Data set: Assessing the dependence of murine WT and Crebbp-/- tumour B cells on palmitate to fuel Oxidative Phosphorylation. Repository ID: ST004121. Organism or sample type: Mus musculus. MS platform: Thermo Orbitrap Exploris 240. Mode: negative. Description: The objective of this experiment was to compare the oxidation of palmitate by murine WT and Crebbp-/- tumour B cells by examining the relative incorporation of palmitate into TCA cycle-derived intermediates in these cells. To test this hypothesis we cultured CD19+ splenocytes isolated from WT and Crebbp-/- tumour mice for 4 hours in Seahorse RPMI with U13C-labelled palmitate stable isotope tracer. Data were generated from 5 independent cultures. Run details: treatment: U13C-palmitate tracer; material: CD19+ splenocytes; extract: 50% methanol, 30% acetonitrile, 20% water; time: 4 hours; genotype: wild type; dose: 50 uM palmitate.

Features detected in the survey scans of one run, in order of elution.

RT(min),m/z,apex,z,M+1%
2.58,297.153,2.4e5,1,19
2.58,214.135,2.2e5,-,-
2.58,328.155,1.9e5,-,-
2.58,265.148,1.7e5,-,-
2.58,165.021,1.5e5,-,-
2.58,307.166,1.2e5,-,-
2.58,235.121,1.0e5,-,-
2.58,162.982,9.3e4,-,-
2.58,162.031,8.6e4,-,-
2.58,166.016,8.4e4,-,-
2.58,871.655,7.7e4,1,65
2.58,163.076,7.6e4,-,-
2.58,240.143,7.1e4,-,-
2.58,262.145,7.0e4,-,-
2.58,723.516,5.3e4,-,-
2.58,243.160,5.2e4,-,-
2.58,398.182,5.2e4,-,-
2.58,211.010,4.9e4,-,-
2.58,197.118,4.6e4,-,-
2.58,293.151,3.9e4,-,-
2.60,129.019,7.1e5,-,-
2.60,242.176,6.9e5,-,-
2.60,570.341,6.4e5,-,-
2.60,154.041,5.5e5,1,11
2.60,437.267,5.0e5,-,-
2.60,436.283,4.6e5,-,-
2.60,227.093,3.9e5,-,-
2.60,500.278,3.7e5,-,-
2.60,661.387,3.6e5,-,-
2.60,223.061,3.0e5,-,-
2.60,524.278,2.8e5,-,-
2.60,241.072,2.8e5,-,-
2.60,464.315,2.6e5,-,-
2.60,225.077,2.0e5,-,-
2.60,127.076,1.8e5,-,-
2.60,193.051,1.7e5,-,-
2.60,152.072,1.5e5,-,-
2.60,248.080,1.5e5,-,-
2.60,239.093,1.4e5,-,-
2.60,351.145,1.2e5,-,-
2.60,194.119,1.2e5,-,-
2.60,397.198,1.1e5,-,-
2.60,478.294,1.1e5,-,-
2.60,270.098,6.6e4,-,-
2.60,255.160,6.4e4,-,-
2.60,253.145,5.1e4,-,-
2.60,339.254,4.9e4,-,-
2.60,167.066,4.0e4,-,-
2.61,152.986,7.4e5,1,11
2.61,409.236,6.7e5,1,20
2.61,209.045,6.6e5,-,-
2.61,452.278,6.3e5,-,-
2.61,199.098,6.1e5,-,-
2.61,113.061,5.7e5,-,-
2.61,143.071,5.3e5,-,-
2.61,143.035,5.2e5,-,-
2.61,224.093,4.4e5,-,-
2.61,213.077,4.3e5,-,-
2.61,199.061,4.2e5,-,-
2.61,260.129,4.2e5,-,-
2.61,185.118,4.0e5,-,-
2.61,217.108,3.7e5,-,-
2.61,155.071,3.7e5,-,-
2.61,99.045,3.4e5,-,-
2.61,187.097,3.3e5,-,-
2.61,243.087,3.2e5,-,-
2.61,169.087,3.1e5,-,-
2.61,173.046,3.1e5,-,-
2.61,140.072,3.1e5,-,-
2.61,170.082,2.7e5,-,-
2.61,141.092,2.6e5,-,-
2.61,185.046,2.6e5,-,-
2.61,201.077,2.5e5,-,-
2.61,215.092,2.5e5,-,-
2.61,187.061,2.5e5,-,-
2.61,155.035,2.4e5,-,-
2.61,94.030,2.4e5,-,-
2.61,258.114,2.3e5,-,-
2.61,173.082,2.3e5,-,-
2.61,205.051,2.3e5,-,-
2.61,197.082,2.2e5,-,-
2.61,254.103,2.2e5,-,-
2.61,159.066,2.2e5,-,-
2.61,201.113,2.1e5,-,-
2.61,223.109,2.0e5,-,-
2.61,599.320,2.0e5,-,-
2.61,184.062,2.0e5,-,-
2.61,211.061,2.0e5,-,-
2.61,435.252,1.9e5,-,-
2.61,177.056,1.9e5,-,-
2.61,241.145,1.8e5,-,-
2.61,187.134,1.7e5,-,-
2.61,133.077,1.7e5,-,-
2.61,342.135,1.6e5,-,-
2.61,168.067,1.6e5,-,-
2.61,298.130,1.5e5,-,-
2.61,215.129,1.5e5,-,-
2.61,211.098,1.5e5,-,-
2.61,166.058,1.4e5,-,-
2.61,317.124,1.4e5,-,-
2.61,213.113,1.3e5,-,-
2.61,99.009,1.3e5,-,-
2.61,113.024,1.3e5,-,-
2.61,229.108,1.2e5,-,-
2.61,227.129,1.2e5,-,-
2.61,275.093,1.2e5,-,-
2.61,179.035,1.1e5,-,-
2.61,311.161,1.1e5,-,-
2.61,181.087,1.1e5,-,-
2.61,210.077,1.1e5,-,-
2.61,169.051,1.1e5,-,-
2.61,255.196,1.0e5,-,-
2.61,127.040,1.0e5,-,-
2.61,145.051,9.9e4,-,-
2.61,326.125,9.7e4,-,-
2.61,228.205,9.5e4,-,-
2.61,330.171,9.3e4,-,-
2.61,210.012,8.7e4,-,-
2.61,241.108,8.4e4,-,-
2.61,166.051,8.3e4,-,-
2.61,225.044,8.2e4,-,-
2.61,207.114,8.2e4,-,-
2.61,297.280,8.1e4,-,-
2.61,311.223,7.8e4,-,-
2.61,151.040,7.6e4,-,-
2.61,310.130,7.0e4,-,-
2.61,160.015,6.5e4,-,-
2.61,82.043,6.4e4,-,-
2.63,482.756,3.8e5,-,-
2.63,129.056,3.7e5,-,-
2.63,133.992,2.8e5,-,-
2.63,357.061,2.4e5,-,-
2.63,156.067,2.1e5,-,-
2.63,344.150,1.7e5,-,-
2.63,197.012,1.2e5,-,-
2.63,565.293,1.2e5,-,-
2.63,136.991,1.2e5,-,-
2.63,196.061,1.1e5,-,-
2.63,198.077,9.5e4,-,-
2.63,220.179,9.5e4,-,-
2.63,314.140,8.9e4,-,-
2.63,134.047,8.6e4,-,-
2.63,240.088,8.2e4,-,-
2.63,242.103,8.1e4,-,-
2.63,172.106,7.3e4,-,-
2.63,642.092,7.2e4,-,-
2.63,239.202,6.9e4,-,-
2.64,76.012,2.2e5,-,-
2.64,165.058,1.2e5,-,-
2.64,267.065,7.3e4,-,-
2.66,372.126,2.9e5,-,-
2.66,245.057,8.6e4,-,-
2.66,206.068,4.2e4,-,-
2.67,627.240,4.4e4,-,-
2.69,357.047,2.4e5,-,-
2.69,254.698,5.7e4,-,-
2.69,115.007,4.9e4,-,-
2.69,268.060,4.2e4,-,-
2.69,210.114,3.8e4,-,-
2.72,501.665,3.5e4,-,-
2.73,165.021,1.0e5,-,-
2.73,97.030,4.4e4,-,-
2.75,312.011,7.3e4,-,-
2.75,133.051,5.3e4,-,-
2.77,164.035,3.5e4,-,-
2.80,527.133,4.5e4,-,-
2.80,266.011,3.5e4,-,-
2.83,87.009,3.6e5,1,9
2.83,632.256,1.2e5,-,-
2.83,272.019,9.7e4,-,-
2.83,207.066,5.7e4,-,-
2.83,166.059,5.6e4,-,-
2.84,165.058,1.0e5,-,-
2.84,166.050,5.8e4,-,-
2.86,106.041,1.8e5,-,-
2.88,79.957,8.8e4,-,-
2.89,80.965,7.2e5,-,-
2.89,206.047,4.9e5,-,-
2.89,136.068,4.8e4,-,-
2.91,73.030,5.5e5,-,-
2.91,395.090,5.3e4,-,-
2.92,281.099,3.9e4,-,-
2.94,134.061,6.7e4,-,-
2.94,155.002,5.9e4,-,-
2.95,168.025,1.4e5,-,-
2.95,110.976,9.0e4,-,-
2.95,399.124,5.3e4,-,-
2.95,429.191,3.7e4,-,-
2.95,207.050,3.5e4,-,-
2.97,355.098,2.4e5,-,-
2.98,159.066,3.4e5,1,10
3.02,106.041,2.1e5,-,-
3.02,91.030,4.4e4,-,-
3.03,221.030,3.9e4,-,-
3.05,80.965,7.1e5,-,-
3.05,432.118,4.2e4,-,-
3.08,290.029,9.2e4,-,-
3.09,588.194,5.0e4,-,-
3.11,165.058,1.0e5,-,-
3.11,134.047,9.8e4,-,-
3.11,106.981,5.3e4,-,-
3.13,377.106,3.0e5,1,15
3.13,79.957,1.2e5,-,-
3.13,417.960,7.3e4,-,-
3.13,443.957,3.7e4,-,-
3.14,188.000,1.9e5,-,-
3.14,355.061,9.8e4,-,-
3.14,167.017,8.0e4,-,-
3.14,170.020,4.5e4,-,-
3.14,167.015,3.6e4,-,-
3.16,339.983,1.9e5,-,-
3.16,220.936,7.7e4,-,-
3.16,461.967,3.6e4,-,-
3.17,356.029,8.7e4,-,-
3.17,166.024,5.9e4,-,-
3.17,379.112,4.1e4,-,-
3.19,80.965,7.3e5,-,-
3.19,227.992,4.5e4,-,-
3.20,166.022,6.3e4,-,-
3.25,154.041,3.9e5,-,-
3.25,106.041,3.4e5,-,-
3.25,83.025,8.7e4,-,-
3.25,91.030,5.3e4,-,-
3.25,332.065,3.9e4,-,-
3.28,491.991,7.8e4,-,-
3.30,196.029,6.9e4,-,-
3.31,181.051,2.4e5,1,9
3.33,170.997,6.7e5,-,-
3.33,302.001,3.7e4,-,-
3.37,169.098,6.3e5,-,-
3.37,160.062,3.6e4,-,-
3.37,174.955,3.5e4,-,-
3.39,108.009,3.6e4,-,-
3.45,154.947,9.0e4,-,-
3.47,232.925,8.0e4,-,-
3.47,173.958,5.8e4,-,-
3.47,168.059,4.4e4,-,-
3.48,170.997,7.4e5,-,-
3.48,90.028,5.4e4,-,-
3.50,169.098,7.0e5,-,-
3.50,165.058,9.8e4,-,-
3.50,199.038,7.6e4,-,-
3.50,380.186,5.7e4,-,-
3.52,343.063,1.4e5,-,-
3.55,172.958,4.6e5,-,-
3.55,411.090,6.6e4,-,-
3.55,76.988,4.9e4,-,-
3.56,411.057,9.2e4,-,-
3.58,156.964,1.5e5,-,-
3.64,149.108,6.0e5,-,-
3.66,164.072,1.4e5,-,-
3.69,254.076,3.9e4,-,-
3.70,306.058,7.4e4,-,-
3.70,189.004,6.9e4,-,-
3.73,146.966,4.7e5,-,-
3.73,251.032,2.7e5,-,-
3.73,91.040,2.3e5,-,-
3.73,444.199,1.9e5,-,-
3.73,357.938,5.5e4,-,-
3.73,209.949,5.5e4,-,-
3.73,455.027,5.2e4,-,-
3.73,569.142,5.0e4,-,-
3.73,473.038,4.8e4,-,-
3.73,695.252,4.1e4,-,-
3.73,338.931,4.0e4,-,-
3.75,339.927,1.5e5,1,17
3.75,236.005,7.6e4,-,-
3.75,462.120,4.7e4,-,-
3.75,101.981,4.1e4,-,-
3.77,235.954,3.1e5,-,-
3.77,313.931,1.6e5,1,20
3.77,484.164,1.3e5,-,-
3.77,343.898,4.0e4,-,-
3.77,236.953,3.7e4,-,-
3.78,322.069,8.5e4,-,-
3.78,291.024,5.0e4,-,-
3.78,445.202,4.5e4,-,-
3.78,300.120,3.9e4,-,-
3.80,161.009,5.7e4,-,-
3.81,106.041,2.3e5,-,-
3.89,79.957,7.6e4,-,-
3.92,152.002,1.7e5,-,-
3.94,149.108,6.3e5,-,-
3.95,299.066,4.3e4,-,-
3.95,116.035,3.8e4,-,-
3.98,73.030,4.7e5,-,-
4.00,659.267,7.4e4,-,-
4.00,497.172,4.1e4,-,-
4.02,426.135,8.0e4,-,-
4.02,470.161,4.2e4,-,-
4.03,448.179,4.6e5,-,-
4.03,165.058,1.1e5,-,-
4.03,489.034,1.0e5,-,-
4.03,415.183,4.3e4,-,-
4.03,450.175,4.3e4,-,-
4.03,437.053,4.2e4,-,-
4.03,475.190,4.0e4,-,-
4.05,259.073,2.0e5,1,13
4.06,427.103,4.1e4,-,-
4.08,449.183,6.5e4,-,-
4.12,371.974,5.4e4,-,-
4.14,165.058,9.3e4,-,-
4.16,80.965,7.4e5,-,-
4.16,169.098,6.4e5,-,-
4.17,302.001,3.2e5,-,-
4.17,140.986,6.3e4,-,-
4.20,339.123,1.1e5,-,-
4.20,165.058,9.3e4,1,19
4.20,317.079,4.5e4,-,-
4.20,379.978,4.1e4,-,-
4.22,183.082,2.4e5,-,-
4.25,169.098,6.9e5,-,-
4.26,192.103,3.6e4,-,-
4.28,166.050,5.5e4,-,-
4.30,130.087,1.9e5,-,-
4.30,165.058,9.7e4,-,-
4.30,293.997,4.8e4,-,-
4.30,409.046,3.7e4,-,-
4.34,372.971,1.8e5,1,12
4.36,106.041,2.5e5,-,-
4.36,83.025,9.2e4,-,-
4.41,286.010,4.0e4,-,-
4.47,272.109,6.5e4,-,-
4.47,107.036,4.5e4,-,-
4.50,166.041,3.5e4,-,-
4.51,270.102,1.8e5,1,11
4.53,624.284,4.9e4,-,-
4.55,165.058,1.1e5,-,-
4.55,348.091,3.8e4,-,-
4.58,124.991,2.4e5,-,-
4.59,146.046,4.0e4,-,-
4.61,81.047,4.1e4,-,-
4.64,176.010,1.4e5,-,-
4.69,189.040,2.4e5,-,-
4.70,172.958,6.9e5,-,-
4.70,106.041,1.6e5,-,-
4.72,297.917,3.5e4,-,-
4.73,469.012,5.5e4,-,-
4.75,470.009,1.9e5,-,-
4.75,267.073,9.5e4,-,-
4.76,165.058,9.7e4,1,21
4.83,298.914,1.1e5,-,-
4.83,165.058,9.8e4,-,-
4.86,172.958,7.0e5,-,-
4.86,410.042,1.3e5,-,-
4.87,80.965,7.3e5,-,-
4.87,280.903,4.7e4,-,-
4.87,224.028,4.0e4,-,-
4.89,165.058,1.2e5,-,-
4.90,79.957,8.6e4,-,-
4.90,148.044,5.8e4,-,-
4.90,603.119,5.5e4,-,-
4.90,166.050,5.1e4,-,-
4.90,412.074,4.5e4,-,-
4.90,259.921,4.5e4,-,-
4.92,322.009,5.3e4,-,-
4.97,569.968,5.0e4,-,-
4.98,166.050,5.3e4,-,-
5.05,76.970,3.7e5,-,-
5.06,499.149,4.2e4,-,-
5.06,320.896,4.0e4,-,-
5.11,73.030,4.8e5,-,-
5.11,165.058,1.0e5,-,-
5.17,485.134,4.0e4,-,-
5.19,106.041,1.2e5,-,-
5.20,411.090,1.2e5,-,-
5.23,358.142,5.1e4,-,-
5.26,222.098,5.7e4,-,-
5.26,396.865,4.3e4,-,-
5.31,681.097,4.6e4,-,-
5.31,172.000,3.8e4,-,-
5.34,358.880,6.0e4,-,-
5.34,344.062,3.6e4,-,-
5.36,106.041,1.1e5,-,-
5.37,166.050,5.6e4,-,-
5.39,392.031,8.9e4,-,-
5.39,312.972,6.6e4,-,-
5.40,165.058,9.9e4,1,19
5.40,184.109,3.7e4,-,-
5.44,194.940,5.6e4,-,-
5.45,139.007,3.1e5,-,-
5.48,79.957,8.9e4,-,-
5.50,191.020,4.8e5,-,-
5.50,73.030,4.5e5,1,7
5.50,165.058,9.6e4,-,-
5.50,491.991,7.9e4,-,-
5.51,76.988,4.5e4,-,-
5.53,380.186,8.1e4,-,-
5.53,243.062,4.8e4,-,-
5.54,414.876,5.6e4,-,-
5.54,173.057,5.1e4,-,-
5.54,209.091,4.5e4,-,-
5.56,165.058,9.5e4,-,-
5.56,395.090,4.8e4,-,-
5.58,272.019,9.6e4,-,-
5.58,312.011,7.2e4,-,-
5.59,173.957,1.2e5,1,16
5.59,471.009,4.7e4,-,-
5.61,379.138,6.6e4,-,-
5.61,345.060,3.7e4,-,-
